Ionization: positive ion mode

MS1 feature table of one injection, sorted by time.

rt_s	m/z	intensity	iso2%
953	566.574	5.2e1	-
953	604.584	4.7e1	-
953	241.893	1.2e1	-
953	530.467	1.1e1	-
954	580.588	5.2e1	-
954	602.573	3.4e1	-
954	631.601	2.7e1	-
954	660.642	2.4e1	-
954	115.964	1.9e1	-
954	598.551	1.4e1	-
954	114.018	1.0e1	-
954	620.629	4.4e1	-
954	554.574	3.7e1	-
954	522.508	2.4e1	-
954	183.963	1.0e1	-
955	182.965	3.7e1	-
955	223.994	3.3e1	-
955	102.129	2.3e1	-
955	531.482	6.4e0	-
956	568.590	4.2e1	-
956	339.349	2.3e1	-
956	244.890	8.1e0	-
956	616.592	3.4e1	-
956	245.885	2.5e1	-
956	165.994	1.5e1	-
956	673.626	1.3e1	-
956	101.010	1.2e1	-
957	646.630	3.6e1	-
957	618.604	3.6e1	-
957	593.593	3.1e1	-
957	524.520	2.8e1	-
957	510.504	2.8e1	-
957	607.595	2.8e1	-
957	626.655	2.5e1	-
957	124.089	1.0e1	-
958	590.575	4.5e1	-
958	636.645	3.7e1	-
958	630.601	2.7e1	-
958	574.549	2.3e1	-
958	537.526	2.1e1	-
958	718.721	1.7e1	-
958	490.436	7.8e0	-
958	140.964	1.0e1	-
959	576.558	3.8e1	-
959	624.651	3.6e1	-
959	586.549	2.5e1	-
959	311.430	2.1e1	-
959	633.614	1.9e1	-
959	704.706	1.4e1	-
959	582.599	3.8e1	-
959	650.658	3.2e1	-
959	574.534	2.6e1	-
959	579.569	2.3e1	-
959	668.638	1.9e1	-
959	527.520	1.8e1	-
960	275.283	4.9e1	-
960	634.643	3.4e1	-
960	551.540	3.0e1	-
960	642.600	2.9e1	-
960	660.659	2.8e1	-
960	508.486	2.2e1	-
960	657.624	1.0e1	-
960	604.593	4.4e1	-
960	590.584	3.4e1	-
960	526.527	2.9e1	-
960	600.557	2.6e1	-
960	284.910	2.2e1	-
960	644.614	2.2e1	-
960	100.013	2.0e1	-
960	571.495	1.8e1	-
960	525.515	1.6e1	-
961	332.300	4.1e1	-
961	560.524	3.4e1	-
961	548.521	2.3e1	-
961	492.271	2.2e1	-
961	555.571	2.1e1	-
961	534.495	2.1e1	-
961	672.643	2.0e1	-
961	927.261	2.0e1	-
961	601.544	1.5e1	-
961	184.173	6.1e0	-
961	570.603	1.8e1	-
961	679.684	1.4e1	-
961	410.238	1.1e1	-
962	632.623	3.7e1	-
962	588.547	3.1e1	-
962	563.543	2.5e1	-
962	688.681	1.8e1	-
962	702.691	1.5e1	-
962	734.718	1.2e1	-
962	541.545	1.2e1	-
962	716.705	1.1e1	-
962	136.023	1.0e1	-
962	243.888	4.6e1	-
962	618.596	4.1e1	-
962	200.170	3.4e1	-
962	697.648	7.1e0	-
963	590.568	3.8e1	-
963	616.579	3.2e1	-
963	648.650	2.9e1	-
964	539.527	1.8e1	-
964	584.617	1.8e1	-
964	684.667	1.7e1	-
964	136.027	1.7e1	-
964	576.553	3.8e1	-
964	678.678	1.8e1	-
964	100.960	9.1e0	-
965	594.608	4.2e1	-
965	554.567	4.1e1	-
965	146.987	3.4e1	-
965	536.514	3.3e1	-
965	510.505	2.5e1	-
965	145.961	2.2e1	-
965	562.543	3.9e1	-
965	674.659	2.7e1	-
965	553.564	2.5e1	-
965	572.526	1.8e1	-
965	494.476	1.7e1	-
965	547.486	1.3e1	-
966	666.692	2.8e1	-
966	542.556	2.0e1	-
966	215.134	1.5e1	-
966	140.993	2.7e1	-
966	497.491	1.5e1	-
966	730.725	1.4e1	-
966	680.735	1.2e1	-
966	585.596	8.1e0	-
966	519.476	6.7e0	-
967	522.508	2.9e1	-
967	534.507	2.6e1	-
967	563.546	2.3e1	-
967	157.088	1.3e1	-
967	101.509	1.0e1	-
967	103.959	2.8e1	-
967	644.624	2.5e1	-
967	186.984	2.3e1	-
967	643.603	2.0e1	-
967	532.487	1.9e1	-
967	702.700	1.6e1	-
968	564.553	3.6e1	-
968	223.995	2.8e1	-
968	645.612	2.5e1	-
968	245.889	1.9e1	-
968	573.528	1.3e1	-
968	146.982	5.0e1	-
968	582.596	3.5e1	-
968	593.583	2.9e1	-
968	595.611	2.1e1	-
968	927.237	1.9e1	-
968	471.258	1.3e1	-
969	605.587	2.5e1	-
969	301.298	4.8e1	-
969	240.235	1.7e1	-
969	217.113	1.6e1	-
969	286.914	1.0e1	-
969	110.020	9.1e0	-
970	568.579	4.1e1	-
970	671.638	2.9e1	-
970	198.183	2.4e1	-
970	512.516	1.8e1	-
970	549.515	1.5e1	-
970	136.029	1.4e1	-
970	566.574	5.0e1	-
970	606.607	4.3e1	-
970	562.535	3.1e1	-
970	636.657	3.0e1	-
971	660.649	2.7e1	-
971	674.663	2.6e1	-
971	140.998	2.4e1	-
971	652.675	2.4e1	-
971	142.990	1.8e1	-
971	145.957	1.7e1	-
971	716.201	1.3e1	-
971	522.505	2.4e1	-
971	526.433	1.3e1	-
971	612.537	8.9e0	-
972	688.677	2.6e1	-
972	141.968	3.2e1	-
972	664.678	2.9e1	-
972	623.634	2.5e1	-
972	539.547	2.1e1	-
972	586.537	1.7e1	-
972	142.997	1.2e1	-
972	228.195	1.0e1	-
972	507.475	7.1e0	-
973	620.628	4.5e1	-
973	526.532	2.3e1	-
973	113.015	1.6e1	-
973	580.585	4.8e1	-
973	594.610	4.5e1	-
973	592.582	4.4e1	-
973	567.575	2.4e1	-
973	574.549	2.2e1	-
973	628.593	1.7e1	-
973	546.515	1.4e1	-
973	102.076	1.1e1	-
974	660.642	2.7e1	-
974	603.578	2.3e1	-
974	510.509	2.0e1	-
974	453.791	1.7e1	-
